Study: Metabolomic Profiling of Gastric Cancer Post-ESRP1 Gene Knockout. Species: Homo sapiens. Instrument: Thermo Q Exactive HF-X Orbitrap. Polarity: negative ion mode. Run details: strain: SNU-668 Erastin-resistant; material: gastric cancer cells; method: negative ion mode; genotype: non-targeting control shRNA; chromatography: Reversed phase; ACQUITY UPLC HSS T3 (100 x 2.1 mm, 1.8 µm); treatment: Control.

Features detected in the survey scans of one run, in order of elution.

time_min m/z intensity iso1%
0.52 132.0115 8.2e5 -
0.52 382.9835 8.1e5 -
0.52 274.1044 7.7e5 -
0.52 247.0934 7.5e5 -
0.52 189.0874 7.5e5 -
0.52 402.9686 7.4e5 -
0.52 720.0604 7.0e5 -
0.52 322.1140 6.7e5 -
0.52 331.1257 6.1e5 -
0.52 143.0453 5.2e5 -
0.52 228.0986 5.1e5 -
0.52 363.0345 5.0e5 -
0.52 177.0332 4.2e5 -
0.52 132.9225 3.9e5 -
0.52 229.0479 3.8e5 -
0.53 157.0246 2.3e6 -
0.53 344.0320 1.2e6 -
0.53 442.9867 1.1e6 -
0.53 173.0924 1.1e6 -
0.53 384.0323 1.0e6 -
0.53 211.0009 1.0e6 -
0.53 261.0727 8.8e5 -
0.53 134.0463 8.0e5 -
0.53 347.0395 7.0e5 -
0.53 466.0137 4.1e5 -
0.53 212.9679 3.7e5 -
0.54 112.9846 3.3e6 -
0.54 142.9742 2.9e6 -
0.54 303.0499 2.8e6 -
0.54 172.8985 2.5e6 -
0.54 110.0237 2.0e6 -
0.54 305.0470 1.0e6 -
0.54 136.0273 9.4e5 -
0.54 289.0676 8.1e5 -
0.54 386.0167 6.9e5 -
0.54 160.9146 6.1e5 -
0.54 192.9891 5.8e5 -
0.54 152.0345 5.5e5 -
0.54 348.1044 4.9e5 -
0.54 200.0559 4.8e5 -
0.54 372.7981 4.7e5 -
0.54 459.9490 4.0e5 -
0.54 388.7595 3.9e5 -
0.54 162.9116 3.6e5 -
0.54 490.7598 3.6e5 -
0.54 93.0068 3.5e5 -
0.54 288.9221 1.4e6 -
0.54 328.8039 1.2e6 -
0.54 362.7488 1.1e6 -
0.54 256.8764 1.0e6 -
0.54 115.9196 9.7e5 -
0.54 152.0224 7.8e5 -
0.54 424.7491 6.5e5 -
0.54 470.7747 4.9e5 -
0.54 133.0189 4.7e5 -
0.54 244.8345 4.1e5 -
0.54 310.8637 3.5e5 -
0.55 214.8834 3.2e6 -
0.55 270.8454 2.7e6 -
0.55 332.8454 2.3e6 -
0.55 290.8609 2.1e6 -
0.55 228.8604 1.8e6 -
0.55 334.8420 1.5e6 -
0.55 180.0659 1.5e6 -
0.55 406.7775 1.3e6 -
0.55 408.7747 1.1e6 -
0.55 108.0193 1.0e6 -
0.55 290.8136 8.9e5 -
0.55 274.8395 8.0e5 -
0.55 332.7979 7.6e5 -
0.55 238.0249 7.2e5 -
0.55 466.7332 7.0e5 -
0.55 364.7930 7.0e5 -
0.55 246.1092 5.4e5 -
0.55 464.7360 5.2e5 -
0.55 144.9665 4.2e5 -
0.55 352.8134 3.8e5 -
0.55 504.6893 3.6e5 -
0.55 468.7301 3.1e5 -
0.56 272.8426 2.3e6 -
0.56 348.8192 2.1e6 -
0.56 136.9167 2.1e6 -
0.56 276.8839 1.8e6 -
0.56 350.8163 1.7e6 -
0.56 330.8007 1.3e6 -
0.56 197.9698 1.2e6 -
0.56 390.8040 8.4e5 -
0.56 392.8009 8.2e5 -
0.56 354.8274 8.0e5 -
0.56 366.7903 7.9e5 -
0.56 251.0048 7.8e5 -
0.56 112.0223 6.9e5 -
0.56 250.8604 6.9e5 -
0.56 468.7776 5.7e5 -
0.56 453.9110 5.7e5 -
0.56 428.7597 5.5e5 -
0.56 148.0491 4.5e5 -
0.56 348.9883 4.3e5 -
0.56 205.0170 4.3e5 -
0.56 484.7516 4.1e5 -
0.56 410.7721 3.5e5 -
0.56 199.0007 3.4e5 -
0.57 198.9173 2.3e6 -
0.57 259.9706 9.7e5 -
0.57 292.8582 9.6e5 -
0.57 337.9941 8.9e5 -
0.57 273.9709 8.0e5 -
0.57 455.9078 5.5e5 -
0.57 452.8037 5.3e5 -
0.57 134.0335 4.9e5 -
0.57 265.0206 4.2e5 -
0.57 137.8909 4.1e5 -
0.57 172.0105 4.1e5 -
0.57 367.9793 3.9e5 -
0.57 205.9622 3.6e5 -
0.58 140.0109 3.6e6 -
0.58 136.8906 3.6e6 -
0.58 112.0393 1.2e6 -
0.58 318.8763 9.4e5 -
0.58 199.0718 9.3e5 -
0.58 283.0683 9.2e5 -
0.58 116.0343 8.2e5 -
0.58 456.8455 8.0e5 -
0.58 138.9138 7.8e5 -
0.58 422.7516 7.3e5 -
0.58 160.0607 6.9e5 -
0.58 248.8633 6.6e5 -
0.58 316.0118 6.4e5 -
0.58 378.0119 6.1e5 -
0.58 399.9934 6.0e5 -
0.58 231.9991 5.9e5 -
0.58 188.0557 5.6e5 -
0.58 519.9525 5.0e5 -
0.58 72.9920 4.9e5 -
0.58 252.9453 4.3e5 -
0.58 272.8502 4.1e5 -
0.58 218.0665 3.6e5 -
0.58 199.9669 3.4e5 -
0.58 450.8382 3.4e5 -
0.58 232.9020 3.5e6 -
0.58 175.0352 2.0e6 -
0.58 251.9888 1.9e6 -
0.58 342.0437 1.9e6 -
0.58 394.8453 1.3e6 -
0.58 410.8192 1.2e6 -
0.58 472.8195 1.1e6 -
0.58 426.0351 1.0e6 -
0.58 237.9884 8.7e5 -
0.58 293.9996 8.2e5 -
0.58 457.9526 7.9e5 -
0.58 439.0850 7.7e5 -
0.58 230.0067 7.2e5 -
0.58 448.0169 7.0e5 -
0.58 252.9049 7.0e5 -
0.58 185.0561 6.1e5 -
0.58 288.1199 6.1e5 -
0.58 164.0111 5.9e5 -
0.58 396.8424 5.6e5 -
0.58 158.9246 5.1e5 -
0.58 190.0173 4.9e5 -
0.58 428.0564 4.5e5 -
0.58 281.0268 4.2e5 -
0.58 188.9995 4.1e5 -
0.58 214.8915 3.7e5 -
0.59 320.0619 3.5e6 13
0.59 130.0499 3.4e6 -
0.59 314.9052 2.9e6 -
0.59 191.0190 2.5e6 -
0.59 341.0386 2.2e6 -
0.59 147.0290 2.1e6 -
0.59 352.8608 2.1e6 -
0.59 92.0243 1.9e6 -
0.59 302.0515 1.4e6 -
0.59 252.9728 1.3e6 -
0.59 71.0127 1.1e6 -
0.59 240.0510 9.2e5 -
0.59 303.0830 8.8e5 -
0.59 404.0527 8.0e5 -
0.59 330.8789 6.6e5 -
0.59 231.0315 6.4e5 -
0.59 312.9488 5.9e5 -
0.59 80.9622 5.7e5 -
0.59 146.9957 5.3e5 -
0.59 233.0078 5.0e5 -
0.59 412.8820 4.1e5 -
0.60 116.0706 3.4e6 -
0.60 173.0042 2.3e6 -
0.60 286.9249 1.1e6 -
0.60 190.9722 1.0e6 -
0.60 408.9914 8.6e5 -
0.60 434.8637 6.6e5 -
0.60 247.9938 4.9e5 -
0.60 303.0928 4.9e5 -
0.60 158.8458 4.7e5 -
0.60 387.0093 3.3e5 -
0.60 742.0052 3.1e5 -
0.61 402.9941 1.6e6 -
0.61 155.8647 1.2e6 -
0.61 748.0141 1.2e6 -
0.61 343.9944 9.6e5 -
0.61 338.9881 6.8e5 -
0.61 185.9933 6.6e5 -
0.61 701.9873 6.0e5 -
0.61 154.9178 5.7e5 -
0.61 763.9876 5.4e5 -
0.61 126.0034 5.1e5 -
0.61 535.0363 4.4e5 -
0.61 315.9812 3.7e5 -
0.61 80.9871 2.9e5 -
0.61 153.8676 2.0e6 -
0.61 726.0323 1.1e6 -
0.61 201.8014 9.9e5 -
0.61 216.9187 9.4e5 -
0.61 686.0136 7.4e5 -
0.61 140.9171 3.7e5 -
0.62 91.0279 2.9e6 -
0.62 587.0285 9.6e5 -
0.63 628.0551 3.8e6 21
0.63 164.8352 2.1e6 -
0.63 644.0290 1.1e6 -
0.63 244.9471 6.6e5 -
0.63 275.0172 3.1e5 -
0.63 190.8917 2.8e5 -
0.64 182.9464 8.4e5 -
0.65 566.0500 8.4e5 -
0.65 194.9726 3.0e5 -
0.66 426.0214 3.7e6 11
0.66 98.9548 5.8e5 -
0.66 206.9380 4.5e5 -
0.66 638.9638 4.3e5 -
0.66 192.9693 4.2e5 -
0.66 448.0025 3.4e5 -
0.67 162.9561 2.8e6 -
0.67 324.0318 2.5e6 -
0.67 380.9867 1.5e6 9
0.67 146.9696 8.6e5 -
0.67 421.0051 5.9e5 -
0.67 115.0198 5.3e5 -
0.67 396.9601 4.1e5 -
0.67 435.0412 3.8e5 -
0.67 345.0103 3.6e5 -
0.67 402.9688 3.3e5 -
0.68 155.0089 3.1e6 -
0.68 204.9411 5.3e5 -
0.68 622.9900 4.4e5 -
0.68 212.9678 3.0e5 -
0.69 224.9567 1.1e6 -
0.69 208.9733 5.2e5 -
0.69 252.9049 3.1e5 -
0.70 613.1391 9.0e5 -
0.70 616.9818 4.3e5 -
0.70 196.8942 4.1e5 -
0.70 148.9667 3.7e5 -
0.70 304.9894 2.9e5 -
0.71 442.0164 7.0e5 -
0.71 159.8592 5.7e5 -
0.71 114.9330 3.7e5 -
0.71 134.8642 3.4e5 -
0.72 116.0706 2.3e6 -
0.72 742.0670 9.1e5 -
0.72 215.8858 9.1e5 -
0.72 620.0191 6.6e5 -
0.72 266.9417 5.8e5 -
0.72 188.9489 3.3e5 -
0.73 157.8620 9.3e5 -
0.73 122.8931 5.1e5 -
0.73 466.0140 5.6e5 -
0.73 238.9991 4.9e5 -
0.73 422.0062 3.4e5 -
0.74 663.0840 2.2e6 31
0.74 347.0396 2.0e6 -
0.74 213.8887 1.6e6 -
0.74 601.0082 1.2e6 -
0.74 404.0135 1.1e6 -
0.74 244.9681 3.9e5 -
0.74 444.0323 3.7e5 -
0.74 178.9196 3.0e5 -
0.74 286.0541 3.0e5 -
0.75 186.0448 2.5e6 10
0.75 384.0321 1.9e6 -
0.75 420.0086 1.3e6 -
0.75 685.0666 1.1e6 18
0.75 164.9529 9.0e5 -
0.75 482.0091 8.9e5 -
0.75 237.0018 7.7e5 -
0.75 291.0569 5.6e5 -
0.75 293.9994 5.2e5 -
0.75 588.0739 4.7e5 -
0.75 400.0054 4.7e5 -
0.75 460.0270 4.4e5 -
0.75 441.9907 3.8e5 -
0.75 215.0669 2.9e5 -
0.76 243.9678 2.8e6 -
0.76 179.0554 2.2e6 -
0.76 272.0895 2.0e6 14
0.76 217.0115 1.8e6 -
0.76 99.9247 1.2e6 -
0.76 225.0623 1.0e6 -
0.76 117.9276 7.1e5 -
0.76 253.9812 5.9e5 -
0.76 88.8024 4.6e5 -
0.76 247.0307 4.5e5 -
0.76 404.1305 3.9e5 -
0.76 231.9672 3.5e5 -
0.76 364.0355 3.3e5 -
0.76 89.2453 3.1e5 -
0.76 228.0985 3.0e5 -
0.76 457.9648 2.9e5 -
0.76 233.9962 2.8e5 -
0.77 231.9990 8.6e5 -
0.77 404.0533 6.7e5 -
0.77 192.9753 6.4e5 -
0.77 403.9876 4.1e5 -
0.77 303.0927 3.0e5 -
0.77 315.9810 3.0e5 -
0.78 344.0318 2.0e6 -
0.78 386.0165 1.1e6 -
0.78 426.0357 1.1e6 -
0.78 401.9902 9.5e5 -
0.78 448.0169 6.3e5 -
0.78 258.9965 5.2e5 -
0.78 463.9905 4.2e5 -
0.78 385.0161 3.8e5 -
0.78 542.0580 3.5e5 -
0.78 148.0428 3.4e6 -
0.78 171.9461 4.8e5 -
0.78 388.0137 3.4e5 -
0.78 459.9486 3.4e5 -
0.78 346.0294 3.0e5 -
0.79 247.0448 7.5e5 -
0.79 172.9850 4.0e5 -
0.79 330.0538 3.0e5 -
0.80 157.0109 2.8e6 -
0.80 363.0347 1.1e6 -
0.81 154.8799 4.1e5 -
0.82 782.0583 3.3e5 -
0.82 191.0190 1.7e6 -
0.82 167.0202 4.4e5 -
0.83 132.0292 3.7e6 -
0.83 662.1009 1.3e6 -
0.83 760.0773 5.2e5 -
0.83 300.0487 3.2e5 -
0.84 720.0594 6.7e5 -
0.84 698.0776 3.8e5 -
0.84 305.0032 3.5e5 -
0.84 576.0297 3.1e5 -
0.84 562.0348 2.9e5 -
0.85 290.9192 5.8e5 -
0.85 173.0924 4.0e5 -
0.85 96.9647 3.1e5 -
0.87 208.9633 4.8e5 -
0.88 132.0292 3.8e6 -
0.88 92.0243 3.4e6 -
0.88 112.9845 3.4e6 -
0.88 288.9221 1.7e6 -
0.88 136.0273 1.7e6 -
0.88 304.8959 6.9e5 -
0.88 266.9222 5.7e5 -
0.88 268.9195 4.3e5 -
0.88 311.0495 3.5e5 -
0.88 181.0360 3.5e5 -
0.89 192.9892 2.2e6 8
0.89 185.9932 1.2e6 -
0.89 250.9481 1.2e6 -
0.89 252.9454 1.0e6 -
0.89 203.0181 8.7e5 -
0.89 312.9485 8.0e5 -
0.89 302.8988 6.9e5 -
0.89 254.9899 5.2e5 -
0.89 187.9903 5.1e5 -
0.89 226.8159 3.1e5 -
0.89 377.0849 2.8e5 -
0.89 128.8912 2.8e5 -
0.89 286.9250 1.5e6 -
0.89 233.0078 5.8e5 -
0.89 247.9939 3.8e5 -
0.89 288.1199 3.6e5 -
0.89 260.9771 2.9e5 -
0.90 80.9738 3.7e6 -
0.90 130.0499 2.4e6 -
0.90 228.0638 1.6e6 10
0.90 160.0606 6.0e5 -
0.90 346.7747 3.0e5 -
0.91 135.0370 4.6e5 -
0.92 174.8864 3.0e5 -
0.93 130.0499 3.0e6 -
0.93 232.0466 4.1e5 -
0.93 161.9931 3.4e5 -
0.95 333.0936 2.0e6 -
0.95 131.0816 1.5e6 -
0.97 130.0499 3.6e6 -
0.97 172.9615 3.4e5 -
0.97 334.0971 3.3e5 -
0.98 132.9453 2.7e6 -
0.98 248.0537 8.1e5 -
0.98 270.9848 6.5e5 -
0.98 188.0558 3.8e5 -
0.98 377.0330 3.6e5 -
0.98 219.0130 3.3e5 -
0.98 196.9593 3.0e5 -
